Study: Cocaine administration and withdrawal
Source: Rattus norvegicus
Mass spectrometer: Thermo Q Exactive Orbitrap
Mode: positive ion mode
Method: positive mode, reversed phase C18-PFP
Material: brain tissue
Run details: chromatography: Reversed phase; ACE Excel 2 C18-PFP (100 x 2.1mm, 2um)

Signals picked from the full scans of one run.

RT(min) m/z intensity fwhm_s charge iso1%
3.45 453.4 3.7e5 2 1 32
3.45 475.4 1.6e5 2 1 30
3.45 871.4 1.3e6 2 - -
3.46 697.4 6.5e5 2 1 7
3.47 335.3 2.1e5 2 - -
3.48 130.2 1.7e5 2 - -
3.49 96.1 2.2e5 3 - -
3.50 198.0 1.0e7 3 - -
3.50 182.2 2.6e6 3 1 14
3.50 199.0 2.5e6 3 1 15
3.50 203.1 7.8e5 2 - -
3.50 360.6 6.4e5 2 1 38
3.50 377.6 4.6e5 2 - -
3.50 850.0 3.6e5 3 - -
3.50 737.7 3.1e5 3 1 13
3.50 382.9 2.8e5 2 - -
3.50 204.2 2.1e5 3 - -
3.50 596.9 2.1e5 2 1 58
3.50 378.7 2.0e5 3 1 42
3.50 383.9 1.6e5 2 1 32
3.51 181.2 9.0e6 2 - -
3.51 180.3 1.7e6 3 - -
3.51 135.2 4.6e5 3 - -
3.51 151.2 3.4e5 3 - -
3.51 737.4 3.4e5 3 1 12
3.51 167.2 2.6e5 3 - -
3.51 595.0 2.5e5 3 - -
3.51 708.5 2.3e5 3 1 21
3.51 359.8 2.2e5 2 - -
3.51 767.1 2.1e5 5 1 17
3.51 596.0 2.0e5 3 - -
3.55 357.3 2.5e5 2 - -
3.57 389.3 1.7e5 2 - -
3.60 764.9 2.6e5 3 1 15
3.60 764.7 2.8e5 4 1 14
3.61 379.4 1.9e5 3 1 31
3.61 807.4 1.9e5 4 - -
3.62 379.2 2.6e5 2 1 23
3.62 853.1 1.7e5 2 1 50
3.62 828.8 3.5e5 2 - -
3.64 920.7 3.0e5 3 1 47
3.64 813.2 2.0e5 2 1 15
3.68 401.4 2.7e5 2 - -
3.71 901.6 1.6e5 4 1 58
3.72 280.3 2.8e5 2 1 24
3.73 151.2 1.4e6 2 1 12
3.73 167.1 3.3e5 2 - -
3.73 300.0 3.1e5 2 1 24
3.73 423.3 2.3e5 2 1 15
3.74 150.1 6.7e6 2 - -
3.74 299.0 5.6e5 2 - -
3.74 182.0 3.8e5 3 - -
3.74 166.4 1.6e5 2 - -
3.74 172.1 1.6e5 2 - -
3.76 180.1 5.7e5 3 - -
3.76 916.6 2.4e5 2 - -
3.77 163.2 2.1e5 3 - -
3.79 445.3 2.8e5 2 - -
3.80 884.3 2.0e5 3 - -
3.80 889.4 1.7e5 3 1 25
3.81 883.6 3.4e5 3 - -
3.82 883.2 2.3e5 3 - -
3.82 848.8 1.6e5 3 1 34
3.83 171.2 2.0e6 3 1 11
3.83 243.2 4.9e5 2 1 16
3.84 467.4 2.7e5 2 - -
3.85 779.7 1.8e5 2 - -
3.86 857.6 1.7e5 2 1 50
3.89 319.0 4.8e5 2 - -
3.89 604.0 3.9e5 2 1 46
3.89 302.1 3.5e5 2 - -
3.89 489.4 2.5e5 2 - -
3.89 320.0 2.2e5 2 1 35
3.90 603.0 4.2e5 2 - -
3.90 301.2 4.1e5 2 - -
3.90 602.1 1.7e5 2 - -
3.90 300.3 1.7e5 2 - -
3.91 196.0 2.3e5 4 - -
3.93 511.5 3.3e5 2 1 9
3.94 306.2 2.0e5 2 1 25
3.97 533.4 2.7e5 2 1 25
3.98 836.1 1.7e5 3 - -
3.99 220.1 2.0e5 2 - -
4.01 555.5 2.4e5 2 - -
4.03 366.3 2.5e6 2 1 20
4.05 577.4 3.0e5 2 1 18
4.08 599.4 1.6e5 2 - -
4.11 621.5 1.5e5 2 - -
4.12 139.2 1.9e6 2 1 10
4.12 95.9 1.9e5 3 - -
4.13 212.0 4.9e5 2 1 25
4.13 195.2 2.5e5 2 - -
4.14 840.8 2.9e5 2 1 29
4.14 846.8 1.6e5 3 1 34
4.15 908.7 7.1e5 2 - -
4.15 989.0 1.6e5 3 1 72
4.16 873.7 2.1e5 3 - -
4.17 879.2 2.3e5 3 1 65
4.18 426.4 1.8e5 3 1 24
4.19 450.2 1.6e5 2 1 27
4.22 806.1 3.8e5 2 1 29
4.24 932.3 4.6e5 3 - -
4.24 870.4 1.7e5 3 - -
4.25 932.7 7.1e5 3 - -
4.26 999.5 3.0e5 3 - -
4.28 914.4 1.8e5 2 - -
4.28 508.5 1.8e5 2 1 20
4.29 917.2 2.9e5 3 - -
4.30 523.3 1.9e5 3 1 15
4.31 972.0 2.0e5 2 1 41
4.31 966.2 1.9e5 2 1 43
4.31 537.9 2.3e5 3 - -
4.32 161.0 1.9e5 2 - -
4.32 198.1 1.8e5 4 - -
4.34 552.6 2.4e5 2 - -
4.36 567.3 2.0e5 3 - -
4.38 582.0 1.8e5 2 - -
4.40 596.6 1.8e5 2 - -
4.40 976.8 2.0e5 2 1 45
4.40 454.4 1.7e5 6 1 30
4.41 920.7 1.6e5 2 1 70
4.43 625.9 1.6e5 2 - -
4.47 470.1 2.4e5 2 1 27
4.49 946.3 1.9e5 3 - -
4.49 951.8 1.6e5 3 1 46
4.49 865.7 3.1e5 3 - -
4.50 871.6 1.6e5 3 - -
4.51 242.0 2.2e6 2 1 16
4.52 225.2 1.0e6 2 - -
4.52 256.8 2.8e5 2 1 19
4.52 256.0 2.1e5 3 - -
4.52 227.1 4.2e5 2 1 12
4.53 226.1 1.1e6 2 - -
4.53 209.2 3.9e5 2 - -
4.53 199.2 2.8e5 3 - -
4.53 551.1 1.6e5 2 1 40
4.55 562.1 2.0e5 2 1 39
4.56 573.1 1.9e5 2 1 32
4.58 890.0 2.7e5 3 - -
4.59 895.6 1.6e5 2 1 21
4.64 223.0 2.3e5 2 - -
4.68 567.8 2.1e5 2 1 49
4.69 96.8 1.0e6 16 1 4
4.70 585.4 2.1e5 2 1 48
4.70 594.2 1.9e5 2 - -
4.71 612.0 2.0e5 2 1 56
4.73 256.0 7.2e5 2 1 17
4.73 620.6 1.8e5 2 - -
4.73 239.2 2.8e5 2 1 22
4.73 629.5 1.6e5 3 1 62
4.74 638.4 1.6e5 2 1 58
4.76 158.2 7.4e5 2 1 11
4.76 549.6 1.8e5 3 - -
4.77 396.1 3.1e5 2 1 20
4.79 228.2 1.6e5 2 1 26
4.80 279.2 2.9e5 2 1 21
4.88 225.2 6.2e5 2 1 18
4.90 186.2 2.2e5 2 - -
4.97 209.2 5.5e5 2 1 16
4.99 179.2 9.2e5 2 - -
4.99 468.1 4.4e5 2 1 39
5.05 300.2 2.1e5 2 - -
5.07 330.0 2.7e5 2 - -
5.07 234.0 2.2e5 2 - -
5.07 217.1 2.1e5 2 - -
5.07 335.2 1.6e5 2 1 19
5.09 306.2 5.4e6 2 1 15
5.09 289.1 9.3e5 2 1 18
5.09 311.3 3.6e5 3 1 21
5.09 288.4 2.7e5 2 - -
5.11 262.0 4.4e5 2 1 23
5.11 245.1 2.6e5 2 - -
5.11 400.4 2.2e5 2 1 27
5.12 540.1 4.2e5 2 1 33
5.12 426.4 2.7e5 2 1 29
5.12 342.0 1.7e5 2 1 36
5.14 246.1 4.6e5 2 1 18
5.14 277.8 3.7e5 2 1 23
5.14 229.2 2.8e5 2 1 19
5.14 283.2 2.4e5 2 - -
5.14 116.2 1.6e5 112 - -
5.15 260.0 1.6e5 2 1 25
5.16 354.2 4.5e5 1 1 23
5.16 359.3 2.7e5 1 1 26
5.16 324.4 2.0e6 2 1 21
5.16 346.3 1.8e5 2 1 30
5.17 323.4 3.1e5 2 - -
5.18 332.0 5.3e5 2 1 20
5.18 337.2 2.4e5 2 1 25
5.19 235.2 1.9e5 2 1 25
5.20 426.2 2.9e5 2 1 26
5.20 341.9 1.7e5 2 - -
5.20 612.2 1.5e5 2 1 45
5.22 87.1 4.8e5 35 1 8
5.25 313.0 2.7e5 2 1 36
5.25 329.3 2.0e5 2 - -
5.26 378.2 1.3e7 2 1 21
5.26 361.0 4.1e6 2 1 17
5.26 383.4 1.6e6 2 1 22
5.26 329.9 4.1e5 2 1 30
5.26 335.2 1.9e5 2 1 19
5.26 289.1 1.7e5 1 - -
5.27 334.0 4.4e5 2 - -
5.27 279.0 3.6e5 3 1 14
5.27 339.3 1.7e5 2 - -
5.33 290.1 1.6e5 3 1 29
5.34 206.2 1.6e5 3 - -
5.35 252.1 1.6e5 2 1 30
5.36 304.1 1.8e5 2 1 29
5.38 542.3 5.2e5 2 1 29
5.39 500.2 1.9e5 2 1 51
5.39 450.3 1.8e7 2 1 23
5.39 433.1 5.8e6 2 1 23
5.39 455.4 3.0e6 2 1 27
5.39 492.1 2.0e5 3 1 35
5.40 432.5 3.6e5 2 - -
5.42 368.1 2.0e5 2 1 24
5.43 494.4 3.3e5 2 1 31
5.44 96.9 1.7e5 2 - -
5.44 640.3 1.8e5 2 1 37
5.46 544.4 3.2e5 2 1 37
5.46 566.3 1.6e5 2 1 39
5.46 502.3 2.1e5 2 1 38
5.47 520.4 6.3e5 2 - -
5.47 394.2 6.0e5 2 1 28
5.47 478.3 5.5e5 2 1 27
5.47 399.4 3.0e5 2 1 25
5.47 542.4 2.3e5 2 1 42
5.47 500.4 2.1e5 2 - -
5.48 504.5 2.6e5 3 - -
5.49 522.3 1.4e7 2 1 27
5.49 505.1 2.7e6 2 1 28
5.49 527.4 2.3e6 2 1 32
5.49 564.1 1.8e5 3 1 41
5.49 272.4 1.6e5 2 - -
5.50 370.2 7.4e5 2 1 24
5.51 375.4 2.6e5 2 1 39
5.54 346.1 5.6e5 2 1 22
5.54 480.2 4.3e5 2 - -
5.54 642.3 3.8e5 2 1 31
5.54 351.4 1.8e5 2 1 23
5.55 496.4 3.0e5 2 1 32
5.56 396.1 1.5e6 2 1 24
5.56 401.4 5.2e5 2 1 26
5.57 522.4 1.1e6 2 1 34
5.57 544.4 4.9e5 2 1 28
5.58 594.3 1.1e7 2 1 31
5.58 599.5 2.2e6 2 1 32
5.58 577.2 1.3e6 2 1 31
5.58 480.3 9.4e5 2 1 24
5.58 502.4 3.0e5 2 1 30
5.58 959.1 2.9e5 1 1 59
5.58 320.2 2.7e5 2 1 27
5.58 576.6 2.1e5 3 - -
5.59 372.2 1.3e6 2 1 23
5.59 377.4 4.0e5 2 1 35
5.59 355.2 1.9e5 2 - -
5.59 422.2 2.5e5 3 1 30
5.61 296.2 1.6e5 2 - -
5.64 456.2 3.4e5 2 1 39
5.64 398.1 1.7e5 2 1 36
5.66 671.6 1.8e6 2 1 42
5.66 718.3 3.1e5 3 1 41
5.67 666.3 3.7e6 2 1 44
5.67 649.2 4.6e5 2 1 46
5.69 348.1 4.3e5 2 1 26
5.69 322.2 3.5e5 2 1 26
5.69 353.4 2.6e5 2 - -
5.69 327.3 2.5e5 2 1 22
5.69 305.3 1.6e5 2 1 35
5.71 374.1 4.0e6 2 1 21
5.71 734.5 2.5e6 2 1 31
5.72 379.4 1.4e6 2 1 20
5.72 357.2 5.4e5 2 1 21
5.73 348.2 3.1e5 2 - -
5.73 353.3 2.2e5 2 1 31
5.77 738.4 1.4e6 2 1 42
5.77 378.4 4.7e5 2 - -
5.77 743.7 2.1e5 2 1 45
5.83 160.9 2.0e5 28 - -
5.86 810.4 2.7e5 2 1 58
5.86 414.3 1.9e5 3 - -
5.89 608.4 2.5e5 8 1 61
5.89 391.1 3.6e5 2 1 26
5.89 413.4 2.1e5 2 - -
5.90 381.4 6.8e5 2 1 21
5.91 376.1 1.3e6 2 1 24
5.91 738.8 7.7e5 2 1 32
5.91 388.0 3.3e5 2 1 25
5.91 359.2 2.6e5 2 1 28
5.97 417.4 3.2e5 4 1 30
5.98 805.2 1.8e7 3 - -
5.98 411.6 7.4e5 3 1 20
5.98 265.0 3.2e5 3 1 12
5.98 153.2 3.2e5 3 1 13
5.98 619.5 3.1e5 3 - -
5.98 899.9 2.2e5 2 - -
5.98 428.4 1.7e5 3 1 37
5.99 395.2 9.7e6 3 1 25
5.99 623.5 7.6e6 2 - -
5.99 624.5 6.5e6 2 1 53
5.99 811.0 5.1e6 3 1 39
5.99 807.4 2.3e6 3 - -
5.99 394.5 1.4e6 3 - -
5.99 808.0 1.2e6 3 - -
5.99 810.1 7.7e5 2 - -
5.99 802.9 7.5e5 3 - -
5.99 620.6 4.3e5 2 - -
5.99 818.2 4.2e5 3 - -
5.99 410.7 3.5e5 2 - -
5.99 621.6 2.8e5 2 - -
5.99 185.1 2.4e5 3 - -
5.99 603.6 2.3e5 2 1 53
5.99 826.9 2.1e5 2 1 49
5.99 817.5 1.8e5 3 - -
5.99 896.8 6.8e5 2 1 57
5.99 898.9 4.8e5 2 1 67
5.99 819.9 4.8e5 2 1 28
5.99 426.3 4.2e5 2 - -
5.99 819.0 4.2e5 2 - -
5.99 900.9 3.3e5 2 1 40
5.99 505.3 3.2e5 2 1 40
5.99 688.3 3.0e5 2 1 52
5.99 454.0 3.0e5 4 - -
5.99 687.3 2.9e5 2 - -
5.99 690.3 2.8e5 2 - -
5.99 691.4 2.6e5 2 - -
5.99 427.4 2.5e5 2 - -
5.99 693.5 2.0e5 4 1 59
6.00 503.2 4.8e5 2 1 36
6.00 507.2 2.1e5 3 1 40
6.00 692.1 1.8e5 3 - -
6.00 694.1 1.8e5 2 1 56
6.01 206.7 4.3e5 3 - -
6.01 330.8 3.7e5 2 1 25
6.01 208.8 2.3e5 3 - -
6.02 173.0 9.2e5 3 - -
6.02 204.8 5.6e5 3 1 24
6.02 174.9 5.4e5 3 1 22
6.02 326.7 3.4e5 2 - -
6.02 177.0 3.2e5 3 1 9
6.02 328.8 3.0e5 2 - -
6.02 161.0 2.1e5 2 - -
6.02 330.0 1.6e5 3 - -
6.03 204.2 1.7e5 3 - -
6.15 87.2 3.7e5 14 - -
6.15 608.3 2.4e5 13 - -
6.19 282.7 1.9e5 15 - -
6.25 186.9 1.6e5 13 - -
6.25 153.1 1.6e5 5 - -
6.26 139.1 2.6e5 6 - -
6.27 181.0 4.6e5 7 - -
6.28 198.9 1.8e5 11 1 24
6.29 145.2 3.8e5 14 - -
6.29 125.1 2.4e5 11 - -
6.29 180.3 1.6e5 25 - -
6.29 182.0 2.8e5 6 - -
6.30 195.2 1.8e5 15 - -
6.32 195.8 1.2e6 10 1 12
6.38 96.8 3.6e5 13 1 5
